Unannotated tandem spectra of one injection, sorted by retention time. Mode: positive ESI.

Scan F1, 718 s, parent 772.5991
mass | 770.6143 | 770.5220 | 726.6028 | 705.6108 | 704.6117 | 704.5166 | 702.6626 | 697.6401 | 577.5083 | 515.2828 | 379.1947 | 195.0038 | 191.0824 | 171.0823
Intensity | 13 | 11 | 14 | 51 | 67 | 11 | 14 | 14 | 12 | 14 | 14 | 100 | 13 | 14

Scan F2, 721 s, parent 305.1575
mass | 305.1591 | 303.1900 | 303.1375 | 286.1473 | 261.1850 | 234.1117 | 212.2350
Intensity | 100 | 12 | 11 | 12 | 5 | 12 | 11

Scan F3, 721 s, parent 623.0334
mass | 623.0283 | 621.4942 | 559.0218 | 558.0203 | 540.0051 | 477.9954 | 475.9775 | 455.9801 | 413.9793 | 373.9562 | 347.1758 | 267.9376 | 182.9728 | 121.1036
Intensity | 91 | 21 | 14 | 57 | 100 | 30 | 23 | 26 | 20 | 15 | 14 | 15 | 14 | 13

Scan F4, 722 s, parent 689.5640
mass | 689.5743 | 687.5957 | 687.5316 | 677.3459 | 675.5109 | 602.3346 | 556.9869 | 483.4097 | 437.3391 | 329.0709 | 269.0328 | 266.1629 | 226.9402 | 168.0026
Intensity | 100 | 10 | 9 | 10 | 8 | 9 | 9 | 11 | 13 | 9 | 11 | 9 | 10 | 10

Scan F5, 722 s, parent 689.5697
mass | 689.5653 | 687.1140 | 644.0342 | 627.5240 | 528.1523 | 437.3318 | 433.3446 | 373.2790 | 334.2123 | 334.1628 | 333.2000 | 271.1540 | 225.1094 | 167.9954
Intensity | 100 | 6 | 5 | 5 | 4 | 6 | 4 | 7 | 5 | 5 | 4 | 7 | 4 | 7

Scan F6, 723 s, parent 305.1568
mass | 305.1548 | 287.1061 | 200.1480 | 128.1437 | 126.9651
Intensity | 100 | 9 | 17 | 11 | 9

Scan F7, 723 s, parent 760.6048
mass | 694.6098 | 693.6159 | 692.6146 | 689.5578 | 600.4997 | 575.4984 | 525.3486 | 469.3202 | 363.2081 | 349.2450 | 261.1920 | 216.1844 | 208.9869 | 184.0744
Intensity | 11 | 41 | 100 | 8 | 9 | 8 | 9 | 8 | 14 | 8 | 10 | 8 | 10 | 30

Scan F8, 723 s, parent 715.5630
mass | 715.5600 | 713.5975 | 621.4747 | 486.2668 | 461.3454 | 459.4194 | 459.3269 | 433.2973 | 422.3328 | 414.4058 | 329.1919 | 315.0926 | 234.1236 | 151.1493
Intensity | 100 | 13 | 12 | 9 | 28 | 11 | 51 | 12 | 10 | 10 | 16 | 9 | 12 | 10

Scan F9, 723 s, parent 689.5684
mass | 689.5673 | 687.6088 | 621.4750 | 620.5555 | 619.5259 | 575.4515 | 568.4311 | 539.9993 | 436.2119 | 390.3203 | 389.1255 | 379.4265 | 370.0065 | 225.1104
Intensity | 100 | 3 | 5 | 3 | 3 | 3 | 3 | 3 | 4 | 3 | 3 | 4 | 2 | 10

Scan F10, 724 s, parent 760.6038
mass | 758.4088 | 694.6339 | 693.6138 | 692.6927 | 692.6179 | 661.7735 | 473.1704 | 364.2211 | 313.1172 | 238.9978 | 225.1028 | 195.0061 | 184.0728 | 135.1144
Intensity | 6 | 16 | 29 | 6 | 100 | 9 | 7 | 7 | 7 | 8 | 7 | 13 | 15 | 6

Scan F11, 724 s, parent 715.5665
mass | 715.5649 | 713.4005 | 712.3975 | 461.3160 | 461.2053 | 460.3291 | 459.3207 | 362.2495 | 271.2430 | 195.0078 | 194.9936 | 178.0835 | 117.9545 | 115.9659
Intensity | 100 | 11 | 9 | 7 | 10 | 15 | 54 | 6 | 7 | 6 | 7 | 8 | 10 | 9

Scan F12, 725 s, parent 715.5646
mass | 715.5596 | 647.6007 | 573.4877 | 540.9664 | 515.3127 | 461.2107 | 460.3457 | 460.3194 | 459.3255 | 436.3117 | 384.3372 | 325.2162 | 268.1138 | 138.9747
Intensity | 100 | 9 | 12 | 8 | 6 | 11 | 21 | 21 | 54 | 7 | 7 | 7 | 7 | 7

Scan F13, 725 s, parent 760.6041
mass | 760.6145 | 758.6282 | 743.0375 | 694.6251 | 693.6223 | 692.6154 | 480.3689 | 428.3412 | 363.2135 | 337.2422 | 333.0198 | 232.1411 | 200.1266 | 184.0712
Intensity | 14 | 16 | 7 | 16 | 45 | 100 | 7 | 8 | 6 | 7 | 7 | 6 | 8 | 22

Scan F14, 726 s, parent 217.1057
mass | 217.1082 | 200.1116 | 176.0808 | 173.1113 | 153.9369 | 152.1259 | 149.1057 | 135.9194 | 119.9912 | 117.9797 | 110.9138
Intensity | 100 | 9 | 13 | 8 | 9 | 8 | 6 | 9 | 13 | 10 | 6

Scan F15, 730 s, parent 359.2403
mass | 359.2395 | 357.1929 | 313.1846 | 306.2002 | 268.2925 | 245.2254 | 238.9048 | 179.0882
Intensity | 100 | 12 | 16 | 9 | 4 | 11 | 11 | 9

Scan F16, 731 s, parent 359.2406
mass | 359.2360 | 305.1487 | 287.1454 | 244.1163 | 211.1115 | 192.1181
Intensity | 100 | 9 | 8 | 9 | 4 | 11

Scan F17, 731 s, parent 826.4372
mass | 826.4388 | 824.5812 | 808.5591 | 768.4952 | 631.5546 | 597.4179 | 513.2391 | 471.1808 | 294.9775 | 231.1179 | 195.0064 | 184.0702 | 122.0573 | 117.0718
Intensity | 100 | 7 | 7 | 10 | 8 | 9 | 9 | 8 | 7 | 7 | 36 | 11 | 9 | 10

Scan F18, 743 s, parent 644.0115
mass | 644.0114 | 463.1072 | 395.7832 | 395.1021 | 386.2598 | 371.4456 | 367.8205 | 366.0686 | 352.0776 | 291.0157 | 285.9747 | 200.9636 | 192.9072 | 115.9838
Intensity | 100 | 17 | 18 | 17 | 18 | 17 | 16 | 24 | 21 | 16 | 16 | 20 | 18 | 16

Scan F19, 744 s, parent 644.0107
mass | 644.0129 | 626.8563 | 622.0496 | 595.6720 | 518.4240 | 492.9066 | 489.7946 | 447.7768 | 426.7855 | 415.5064 | 310.9631 | 265.2477 | 186.8689 | 105.0735
Intensity | 100 | 21 | 14 | 17 | 16 | 16 | 14 | 20 | 13 | 12 | 15 | 14 | 14 | 16

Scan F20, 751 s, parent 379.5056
mass | 347.9915 | 339.0044 | 331.2135 | 329.8794 | 308.9772 | 288.9684 | 277.8093 | 248.9202 | 240.8969 | 162.0133 | 136.0067 | 133.9695 | 117.0072 | 115.9605
Intensity | 12 | 13 | 15 | 12 | 13 | 16 | 12 | 24 | 12 | 12 | 11 | 30 | 14 | 100

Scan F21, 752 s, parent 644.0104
mass | 644.0084 | 602.0509 | 492.6817 | 472.2550 | 469.1830 | 318.7769 | 302.9326 | 274.7963 | 248.9056 | 246.8692 | 214.9274 | 214.9087 | 203.1752 | 170.9247
Intensity | 100 | 6 | 5 | 6 | 6 | 10 | 6 | 6 | 9 | 9 | 6 | 7 | 7 | 5

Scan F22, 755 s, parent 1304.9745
mass | 1304.9690 | 851.9039 | 721.9813 | 713.9493 | 711.9563 | 705.9803 | 704.9528 | 703.9559 | 702.9633 | 701.9600 | 683.9493 | 622.0265 | 462.8356 | 230.8899
Intensity | 27 | 7 | 8 | 26 | 34 | 9 | 7 | 55 | 18 | 100 | 10 | 8 | 7 | 9

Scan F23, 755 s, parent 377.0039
mass | 291.1252 | 271.9309 | 256.1298 | 226.8346 | 222.7547 | 214.9184 | 210.8730 | 192.9216 | 173.9643 | 164.8759 | 156.8887 | 155.9717 | 133.9704 | 115.9595
Intensity | 20 | 21 | 20 | 18 | 20 | 38 | 24 | 22 | 19 | 20 | 21 | 18 | 57 | 100

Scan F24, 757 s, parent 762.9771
mass | 739.9625 | 722.9799 | 721.9651 | 695.9742 | 693.9738 | 678.9694 | 677.9629 | 637.9750 | 622.0258 | 621.9904 | 602.0228 | 540.0098 | 456.0128 | 214.9180
Intensity | 12 | 15 | 42 | 41 | 10 | 15 | 100 | 10 | 11 | 11 | 27 | 25 | 12 | 11

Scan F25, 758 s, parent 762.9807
mass | 739.9647 | 722.9184 | 721.9514 | 705.9786 | 696.9711 | 695.9744 | 678.9751 | 677.9640 | 602.0208 | 540.0056 | 520.0109 | 253.0245 | 214.9229 | 184.0768
Intensity | 25 | 10 | 31 | 15 | 12 | 30 | 12 | 100 | 35 | 14 | 8 | 8 | 14 | 8

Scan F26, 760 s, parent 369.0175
mass | 329.9937 | 322.3764 | 315.8843 | 311.9427 | 311.1687 | 299.1908 | 296.9449 | 293.9104 | 290.9829 | 281.1792 | 235.8710 | 226.8833 | 184.8885 | 173.8609
Intensity | 57 | 61 | 55 | 55 | 59 | 68 | 57 | 70 | 67 | 100 | 69 | 66 | 68 | 62

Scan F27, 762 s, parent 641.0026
mass | 641.0077 | 602.0320 | 601.9974 | 593.3476 | 558.4378 | 517.9976 | 500.8649 | 470.1767 | 402.7875 | 357.0074 | 308.9556 | 238.8717 | 191.9745 | 131.9768
Intensity | 44 | 100 | 78 | 53 | 50 | 35 | 41 | 36 | 38 | 35 | 48 | 42 | 46 | 45

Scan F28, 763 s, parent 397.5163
mass | 393.9725 | 357.0110 | 355.9627 | 348.9924 | 328.9855 | 327.9933 | 316.9820 | 297.9753 | 295.9641 | 286.9784 | 277.9644 | 229.9211 | 133.9720 | 115.9610
Intensity | 16 | 8 | 9 | 10 | 12 | 8 | 19 | 14 | 9 | 8 | 21 | 9 | 54 | 100

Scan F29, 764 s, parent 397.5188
mass | 373.9757 | 347.9934 | 338.9832 | 331.9632 | 328.9829 | 318.9757 | 316.9791 | 298.9684 | 277.9666 | 247.9297 | 157.9713 | 133.9709 | 115.9600 | 113.9639
Intensity | 9 | 19 | 16 | 9 | 29 | 9 | 12 | 16 | 10 | 9 | 9 | 41 | 100 | 24

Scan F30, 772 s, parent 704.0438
mass | 685.9633 | 645.0193 | 644.0125 | 612.0461 | 602.0638 | 602.0242 | 601.9403 | 567.7608 | 539.9890 | 482.8474 | 455.8231 | 441.1306 | 337.1877 | 270.9209
Intensity | 21 | 36 | 100 | 17 | 11 | 26 | 16 | 19 | 12 | 12 | 17 | 15 | 17 | 17

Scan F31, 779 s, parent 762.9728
mass | 741.0075 | 739.9795 | 721.9411 | 696.0083 | 695.9570 | 678.9626 | 678.0152 | 677.9590 | 675.9483 | 602.0280 | 601.9952 | 564.0449 | 539.9924 | 500.8034
Intensity | 21 | 27 | 84 | 23 | 41 | 38 | 58 | 100 | 19 | 31 | 26 | 26 | 20 | 19

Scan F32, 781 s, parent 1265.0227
mass | 894.9518 | 808.9742 | 706.0415 | 706.0007 | 676.5910 | 646.0063 | 644.9956 | 643.9897 | 643.9029 | 623.0347 | 622.0533 | 622.0107 | 606.5015 | 535.3239
Intensity | 14 | 21 | 14 | 14 | 13 | 13 | 28 | 100 | 12 | 16 | 23 | 19 | 14 | 14

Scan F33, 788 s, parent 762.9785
mass | 739.9912 | 739.9336 | 721.9267 | 696.9863 | 696.0145 | 695.9675 | 678.9604 | 677.9577 | 622.0132 | 602.0185 | 564.0680 | 564.0184 | 520.0216 | 290.9488
Intensity | 35 | 29 | 82 | 19 | 26 | 35 | 38 | 100 | 25 | 45 | 17 | 20 | 19 | 16

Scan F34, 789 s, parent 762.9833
mass | 739.9684 | 737.8409 | 722.9617 | 721.9570 | 695.9911 | 695.9273 | 694.0068 | 677.9711 | 675.9990 | 622.0259 | 602.0132 | 540.0311 | 455.9684 | 180.8740
Intensity | 22 | 17 | 32 | 61 | 58 | 29 | 21 | 100 | 18 | 19 | 26 | 28 | 18 | 18

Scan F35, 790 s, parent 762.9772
mass | 739.9577 | 722.9673 | 721.9575 | 695.9708 | 678.9817 | 677.9670 | 603.0312 | 602.0325 | 564.0228 | 540.0037 | 520.0247 | 502.0071 | 498.0112 | 405.8778
Intensity | 19 | 15 | 90 | 45 | 23 | 100 | 14 | 42 | 15 | 18 | 11 | 12 | 11 | 14

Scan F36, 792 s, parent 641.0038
mass | 602.0261 | 581.9891 | 579.9500 | 570.6302 | 539.9354 | 525.0732 | 457.8784 | 456.0023 | 439.1128 | 433.0233 | 430.8362 | 412.7911 | 410.9154 | 361.0353
Intensity | 100 | 14 | 13 | 16 | 12 | 9 | 15 | 16 | 14 | 9 | 11 | 11 | 20 | 11

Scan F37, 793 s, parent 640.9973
mass | 624.0021 | 602.0430 | 602.0115 | 582.0223 | 568.2190 | 540.3002 | 539.9899 | 505.8268 | 483.0056 | 455.9818 | 426.7235 | 425.8487 | 328.9881 | 300.9720
Intensity | 13 | 75 | 100 | 18 | 13 | 12 | 15 | 15 | 11 | 16 | 14 | 12 | 23 | 13

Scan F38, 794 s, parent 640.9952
mass | 640.9886 | 632.1862 | 603.0358 | 602.9808 | 602.0699 | 602.0280 | 519.9733 | 519.0176 | 500.7207 | 476.9498 | 456.0083 | 433.1121 | 372.7274 | 246.9861
Intensity | 22 | 15 | 26 | 44 | 100 | 93 | 16 | 14 | 15 | 23 | 17 | 23 | 15 | 17

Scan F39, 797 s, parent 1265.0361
mass | 1223.5125 | 1212.8958 | 1049.3839 | 747.9707 | 711.9430 | 660.7022 | 645.0117 | 644.1487 | 644.0134 | 625.5861 | 624.9791 | 622.0351 | 582.1070 | 556.6533
Intensity | 12 | 12 | 8 | 15 | 9 | 15 | 21 | 11 | 100 | 9 | 9 | 28 | 11 | 10

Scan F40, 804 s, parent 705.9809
mass | 705.9872 | 685.9581 | 645.0000 | 644.0165 | 603.8502 | 602.0291 | 599.9455 | 582.0199 | 575.0815 | 518.0225 | 455.9808 | 442.9582 | 369.9574 | 279.0468
Intensity | 100 | 13 | 8 | 38 | 6 | 17 | 6 | 7 | 7 | 7 | 6 | 9 | 13 | 8

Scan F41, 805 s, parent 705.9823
mass | 705.9911 | 685.9853 | 659.9724 | 645.0137 | 644.0049 | 603.0018 | 602.0175 | 583.0289 | 582.0238 | 540.0015 | 517.6213 | 435.9881 | 351.9648 | 309.8088
Intensity | 72 | 28 | 17 | 11 | 100 | 25 | 60 | 11 | 15 | 10 | 14 | 13 | 14 | 11

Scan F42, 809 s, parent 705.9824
mass | 705.9865 | 689.9795 | 687.4678 | 685.8937 | 645.0578 | 644.0155 | 622.0358 | 621.9621 | 619.9379 | 602.0960 | 602.0336 | 601.9511 | 581.9861 | 538.0496
Intensity | 74 | 10 | 10 | 9 | 13 | 100 | 11 | 10 | 9 | 8 | 32 | 10 | 10 | 10

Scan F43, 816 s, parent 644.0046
mass | 643.9971 | 639.9977 | 604.0172 | 603.0277 | 602.0242 | 601.9418 | 599.7393 | 597.9267 | 595.8655 | 538.9518 | 521.9695 | 479.1588 | 351.9721 | 238.9128
Intensity | 100 | 13 | 10 | 13 | 31 | 9 | 13 | 11 | 10 | 9 | 12 | 11 | 9 | 17

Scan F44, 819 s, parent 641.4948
mass | 631.0067 | 603.0027 | 602.0557 | 601.7439 | 541.0254 | 540.0103 | 518.0060 | 475.9850 | 457.9865 | 435.0225 | 338.9897 | 329.9587 | 248.9155 | 186.0202
Intensity | 23 | 19 | 100 | 21 | 21 | 27 | 18 | 17 | 18 | 21 | 24 | 20 | 18 | 19

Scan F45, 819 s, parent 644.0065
mass | 604.0270 | 603.0989 | 602.1051 | 602.0365 | 602.0013 | 599.8921 | 540.0133 | 518.0305 | 498.7118 | 435.9838 | 289.9717 | 267.9578 | 211.1563 | 186.9631
Intensity | 29 | 30 | 33 | 87 | 100 | 27 | 35 | 41 | 30 | 27 | 46 | 28 | 27 | 33

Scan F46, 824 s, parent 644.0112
mass | 644.0073 | 639.9426 | 619.9550 | 602.0297 | 583.0114 | 562.0128 | 517.9998 | 414.9680 | 394.9767 | 332.0267 | 331.9510 | 289.9477 | 281.9521 | 272.9648
Intensity | 100 | 15 | 13 | 64 | 10 | 12 | 11 | 11 | 11 | 9 | 10 | 9 | 8 | 8

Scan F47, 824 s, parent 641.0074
mass | 641.0155 | 630.9846 | 623.9808 | 619.9811 | 603.0284 | 602.0213 | 542.0186 | 540.0026 | 538.0599 | 466.9853 | 458.4725 | 442.0099 | 314.8552 | 311.0241
Intensity | 24 | 8 | 7 | 8 | 13 | 100 | 10 | 6 | 7 | 8 | 8 | 12 | 6 | 8

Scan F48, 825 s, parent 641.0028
mass | 635.6442 | 603.0712 | 603.0342 | 602.0443 | 601.9681 | 599.3795 | 597.9223 | 581.4901 | 575.9567 | 562.9676 | 545.0276 | 542.0619 | 539.9469 | 378.9384
Intensity | 9 | 12 | 20 | 100 | 48 | 9 | 16 | 20 | 16 | 22 | 8 | 17 | 20 | 20

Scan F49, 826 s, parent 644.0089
mass | 644.0028 | 637.9675 | 603.0637 | 602.0237 | 562.0027 | 556.7727 | 539.9885 | 518.0101 | 441.7767 | 366.9475 | 286.9348 | 268.8724 | 245.9237 | 143.9737
Intensity | 65 | 13 | 12 | 100 | 11 | 14 | 22 | 17 | 14 | 11 | 15 | 19 | 14 | 18

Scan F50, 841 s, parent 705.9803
mass | 705.9827 | 686.9128 | 685.9714 | 662.4118 | 644.0070 | 643.9495 | 603.0446 | 602.0182 | 592.0045 | 591.0032 | 582.0276 | 581.9932 | 540.6510 | 289.9607
Intensity | 69 | 10 | 18 | 8 | 100 | 9 | 8 | 70 | 9 | 13 | 19 | 16 | 9 | 10

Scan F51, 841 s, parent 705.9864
mass | 667.9757 | 644.1016 | 644.0120 | 639.9453 | 603.0843 | 603.0145 | 602.9883 | 602.0235 | 582.0143 | 499.0891 | 458.9547 | 392.8916 | 290.0005 | 193.0291
Intensity | 10 | 13 | 100 | 10 | 10 | 20 | 18 | 46 | 25 | 10 | 10 | 10 | 10 | 11

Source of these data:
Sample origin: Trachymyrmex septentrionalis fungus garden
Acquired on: maXis
Preparation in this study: Fungus gardens extracted with dichloromethane:methanol 2:1; UltiMate 3000 UPLC, Kinetex C18 1.7 um 50x2.1 mm column, maXis Q-TOF, ESI positive.
Sample: material: fungus garden; method: reverse phase C18, ESI positive, maXis Q-TOF; latitude and longitude as deposited: 34.92 N, 79.35 W; extract: dichloromethane-methanol 2:1
Title: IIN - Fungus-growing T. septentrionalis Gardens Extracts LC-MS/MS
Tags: Trachymyrmex septentrionalis, Fungus-growing ants
Repository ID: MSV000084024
